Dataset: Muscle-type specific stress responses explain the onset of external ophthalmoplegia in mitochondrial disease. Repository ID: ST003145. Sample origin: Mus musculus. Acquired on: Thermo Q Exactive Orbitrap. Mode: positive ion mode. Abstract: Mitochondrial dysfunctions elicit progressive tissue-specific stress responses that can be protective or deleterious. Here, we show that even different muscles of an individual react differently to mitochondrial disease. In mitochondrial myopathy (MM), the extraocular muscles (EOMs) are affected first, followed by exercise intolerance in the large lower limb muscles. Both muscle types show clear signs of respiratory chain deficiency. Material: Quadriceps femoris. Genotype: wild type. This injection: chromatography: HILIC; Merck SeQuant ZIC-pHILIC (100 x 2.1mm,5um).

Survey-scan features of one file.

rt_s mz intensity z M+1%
146 179.070 3.8e5 - -
146 141.066 3.3e5 - -
146 384.274 2.7e5 - -
146 134.096 2.6e5 - -
146 314.232 2.3e5 - -
147 167.107 1.8e6 - -
147 216.159 1.3e6 - -
147 198.149 1.3e6 - -
147 141.091 1.2e6 - -
147 217.155 1.2e6 - -
147 186.185 1.1e6 - -
147 89.060 1.1e6 - -
147 177.112 1.1e6 - -
147 238.144 1.0e6 - -
147 156.102 9.9e5 - -
147 139.087 9.2e5 - -
147 249.127 8.9e5 - -
147 165.091 8.7e5 - -
147 144.102 7.5e5 - -
147 186.113 7.5e5 - -
147 352.197 6.8e5 - -
147 143.107 6.7e5 - -
147 294.154 6.5e5 - -
147 318.227 6.4e5 - -
147 295.165 5.5e5 - -
147 208.097 5.3e5 - -
147 95.085 5.1e5 - -
147 197.081 4.9e5 - -
147 220.064 4.9e5 - -
147 159.102 4.7e5 - -
147 312.202 4.5e5 - -
147 177.102 4.4e5 - -
147 154.086 3.6e5 - -
147 228.123 3.5e5 - -
147 220.154 3.3e5 - -
147 219.123 3.3e5 - -
147 171.065 2.8e5 - -
147 226.107 2.6e5 - -
147 86.096 2.5e5 - -
147 242.139 2.2e5 - -
147 240.123 2.2e5 - -
148 288.217 2.0e6 - -
148 330.202 1.8e6 - -
148 203.139 1.8e6 - -
148 253.128 1.8e6 - -
148 304.212 1.5e6 - -
148 402.212 1.5e6 - -
148 133.086 1.4e6 - -
148 332.243 1.4e6 1 21
148 166.086 1.4e6 - -
148 237.123 1.2e6 - -
148 548.202 1.1e6 - -
148 286.176 1.1e6 - -
148 417.234 1.1e6 - -
148 297.155 1.1e6 - -
148 194.081 9.8e5 - -
148 246.206 8.7e5 - -
148 88.076 8.3e5 - -
148 174.113 8.2e5 - -
148 291.145 8.2e5 - -
148 186.058 8.2e5 - -
148 176.128 7.8e5 - -
148 387.224 7.6e5 - -
148 152.071 7.4e5 - -
148 206.175 7.3e5 - -
148 116.071 7.0e5 - -
148 190.053 7.0e5 - -
148 263.139 6.9e5 - -
148 150.058 6.8e5 - -
148 160.133 6.8e5 - -
148 303.145 6.6e5 - -
148 168.102 6.5e5 - -
148 279.137 6.4e5 - -
148 303.217 6.3e5 - -
148 215.139 6.1e5 - -
148 127.075 6.0e5 - -
148 155.070 5.8e5 - -
148 215.091 5.7e5 - -
148 200.128 5.7e5 - -
148 280.139 5.7e5 - -
148 173.081 5.6e5 - -
148 185.092 5.5e5 - -
148 126.091 5.3e5 - -
148 238.107 5.2e5 - -
148 164.054 5.0e5 - -
148 286.111 4.9e5 - -
148 289.201 4.8e5 - -
148 178.086 4.6e5 - -
148 238.165 4.4e5 - -
148 152.128 4.4e5 - -
148 178.107 4.3e5 - -
148 172.097 4.3e5 - -
148 286.201 4.3e5 - -
148 267.134 4.3e5 - -
148 442.043 4.2e5 - -
148 223.108 4.1e5 - -
148 259.118 3.8e5 - -
148 269.174 3.7e5 - -
148 457.265 3.7e5 - -
148 531.277 3.6e5 - -
